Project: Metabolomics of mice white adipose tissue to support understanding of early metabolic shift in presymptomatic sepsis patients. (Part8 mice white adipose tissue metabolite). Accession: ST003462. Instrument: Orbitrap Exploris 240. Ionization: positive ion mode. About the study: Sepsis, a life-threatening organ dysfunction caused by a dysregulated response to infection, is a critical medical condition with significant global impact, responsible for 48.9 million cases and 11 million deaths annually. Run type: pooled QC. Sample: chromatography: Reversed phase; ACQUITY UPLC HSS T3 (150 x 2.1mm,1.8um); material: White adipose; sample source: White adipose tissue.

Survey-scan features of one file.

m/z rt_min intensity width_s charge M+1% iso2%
283.129 5.27 8.2e4 3 - - -
359.240 5.28 3.7e5 3 1 17 -
462.269 5.28 2.9e5 3 2 59 -
455.748 5.28 1.2e5 3 - - -
253.118 5.29 4.0e5 3 - - -
346.197 5.31 1.5e5 3 - - -
372.206 5.31 1.4e5 3 - - -
235.111 5.31 1.3e5 3 - - -
132.102 5.32 7.6e5 3 - - -
72.081 5.32 5.7e5 3 - - -
488.283 5.32 1.6e5 3 - - -
149.961 5.32 1.0e5 132 - - -
209.092 5.33 1.2e5 3 - - -
122.096 5.33 1.0e5 7 - - -
450.246 5.33 8.5e4 3 - - -
362.086 5.34 4.7e5 3 - - -
323.039 5.34 3.7e5 3 - - -
539.326 5.34 3.3e5 3 3 75 -
133.050 5.34 2.8e5 3 - - -
419.002 5.34 2.4e5 3 2 47 -
419.253 5.34 1.9e5 3 - - -
345.225 5.34 1.6e5 3 - - -
445.195 5.34 1.5e5 3 - - -
576.306 5.34 1.4e5 2 3 96 -
154.025 5.34 1.2e5 3 - - -
136.014 5.34 1.2e5 3 - - -
837.499 5.34 1.1e5 2 - - -
301.679 5.34 1.0e5 3 - - -
154.038 5.34 9.0e4 3 - - -
292.133 5.34 8.7e4 3 - - -
115.039 5.34 7.9e4 3 - - -
446.016 5.35 2.8e5 3 - - -
235.658 5.35 2.3e5 3 - - -
389.251 5.35 2.2e5 3 - - -
276.108 5.35 2.0e5 10 - - -
201.123 5.35 2.0e5 3 - - -
368.073 5.35 1.8e5 3 - - -
445.008 5.35 1.8e5 3 - - -
311.124 5.35 1.2e5 3 - - -
255.207 5.35 9.3e4 3 - - -
